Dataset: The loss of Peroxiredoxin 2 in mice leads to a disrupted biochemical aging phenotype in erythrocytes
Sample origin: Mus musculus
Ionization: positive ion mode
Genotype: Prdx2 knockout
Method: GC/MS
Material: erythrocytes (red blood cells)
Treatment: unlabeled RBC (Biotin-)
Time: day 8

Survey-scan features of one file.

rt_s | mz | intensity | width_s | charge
591 | 156.1 | 1.2e6 | 1 | 1
591 | 155.1 | 7.9e5 | 1 | -
591 | 147.1 | 5.0e5 | 2 | -
591 | 72.1 | 4.4e5 | 1 | -
602 | 218.1 | 1.8e7 | 1 | 1
602 | 73.0 | 1.7e7 | 1 | 1
602 | 226.1 | 7.1e6 | 1 | 1
602 | 147.1 | 3.4e6 | 1 | 1
602 | 228.1 | 2.6e6 | 1 | 1
602 | 100.1 | 1.8e6 | 1 | -
602 | 300.2 | 1.0e6 | 1 | 1
602 | 125.0 | 7.4e5 | 1 | -
602 | 225.1 | 6.6e5 | 2 | -
602 | 216.5 | 6.4e5 | 1 | -
602 | 146.0 | 6.4e5 | 1 | -
602 | 225.5 | 5.8e5 | 2 | -
602 | 129.9 | 5.0e5 | 1 | -
602 | 59.1 | 4.9e5 | 1 | -
602 | 103.0 | 4.2e5 | 1 | 1
602 | 217.1 | 1.0e6 | 2 | -
602 | 72.2 | 9.2e5 | 2 | -
602 | 215.4 | 4.6e5 | 1 | -
607 | 73.0 | 1.6e6 | 2 | 1
607 | 147.1 | 5.9e5 | 2 | -
608 | 142.1 | 1.4e6 | 1 | 1
608 | 174.1 | 8.2e5 | 1 | 1
610 | 73.1 | 6.7e5 | 1 | -
620 | 73.1 | 5.7e5 | 2 | -
631 | 73.0 | 1.1e6 | 1 | 1
637 | 92.1 | 3.2e6 | 1 | 1
637 | 91.1 | 2.2e6 | 2 | -
637 | 246.3 | 5.2e5 | 1 | 1
644 | 127.4 | 4.2e5 | 1 | -
644 | 73.0 | 8.0e6 | 1 | 1
644 | 174.2 | 6.2e6 | 1 | 1
644 | 317.2 | 4.3e6 | 1 | 1
644 | 156.1 | 2.9e6 | 1 | 1
644 | 128.1 | 2.0e6 | 1 | -
644 | 230.2 | 1.5e6 | 1 | 1
644 | 147.1 | 1.4e6 | 1 | 1
644 | 72.1 | 7.5e5 | 1 | -
644 | 100.1 | 6.8e5 | 1 | -
644 | 228.3 | 6.2e5 | 1 | -
644 | 200.2 | 5.9e5 | 1 | -
644 | 59.1 | 5.8e5 | 1 | 1
644 | 218.2 | 5.4e5 | 1 | -
644 | 130.1 | 5.0e5 | 1 | -
644 | 154.2 | 4.9e5 | 1 | -
644 | 88.1 | 4.7e5 | 1 | 1
644 | 316.4 | 4.6e5 | 1 | -
644 | 114.1 | 4.2e5 | 1 | -
644 | 214.1 | 4.1e5 | 1 | 1
645 | 86.2 | 5.5e5 | 1 | -
645 | 173.2 | 4.6e5 | 2 | -
682 | 73.0 | 2.6e6 | 1 | 1
682 | 117.1 | 2.0e6 | 1 | 1
682 | 75.0 | 1.7e6 | 1 | 1
682 | 313.3 | 1.7e6 | 1 | 1
682 | 129.1 | 1.0e6 | 1 | -
682 | 145.1 | 7.0e5 | 1 | 1
682 | 132.1 | 5.6e5 | 1 | -
682 | 55.1 | 4.4e5 | 1 | -
693 | 73.0 | 3.8e6 | 1 | 1
693 | 217.1 | 3.1e6 | 1 | 1
693 | 305.2 | 2.7e6 | 1 | 1
693 | 147.1 | 1.6e6 | 1 | 1
693 | 191.2 | 1.2e6 | 1 | -
693 | 318.2 | 1.1e6 | 1 | -
693 | 204.2 | 1.0e6 | 1 | 1
693 | 319.2 | 4.5e5 | 1 | -
697 | 57.1 | 4.2e5 | 2 | -
697 | 92.1 | 4.3e6 | 1 | 1
697 | 91.1 | 3.2e6 | 1 | -
697 | 274.3 | 7.8e5 | 1 | 1
697 | 57.2 | 5.9e5 | 1 | 1
697 | 133.2 | 4.4e5 | 1 | -
716 | 73.1 | 9.8e5 | 1 | 1
716 | 299.1 | 9.5e5 | 1 | 1
716 | 147.1 | 4.4e5 | 5 | -
716 | 211.0 | 4.1e5 | 1 | 1
721 | 73.1 | 1.1e6 | 1 | -
721 | 147.1 | 5.5e5 | 2 | 1
724 | 75.1 | 6.0e5 | 2 | -
724 | 117.1 | 4.5e5 | 1 | -
724 | 339.3 | 4.1e5 | 1 | 1
729 | 341.3 | 7.4e5 | 1 | 1
729 | 73.0 | 1.8e6 | 1 | -
729 | 117.1 | 9.6e5 | 1 | 1
729 | 75.0 | 9.2e5 | 1 | 1
729 | 129.1 | 6.8e5 | 1 | 1
732 | 73.1 | 1.3e6 | 1 | -
732 | 144.2 | 1.1e6 | 1 | 1
732 | 116.1 | 6.9e5 | 1 | -
732 | 174.2 | 5.1e5 | 1 | 1
732 | 156.2 | 4.7e5 | 1 | -
745 | 92.1 | 3.9e6 | 1 | 1
745 | 91.1 | 2.6e6 | 1 | -
745 | 302.4 | 6.0e5 | 1 | -
745 | 90.2 | 4.5e5 | 1 | -
745 | 57.2 | 4.5e5 | 1 | -
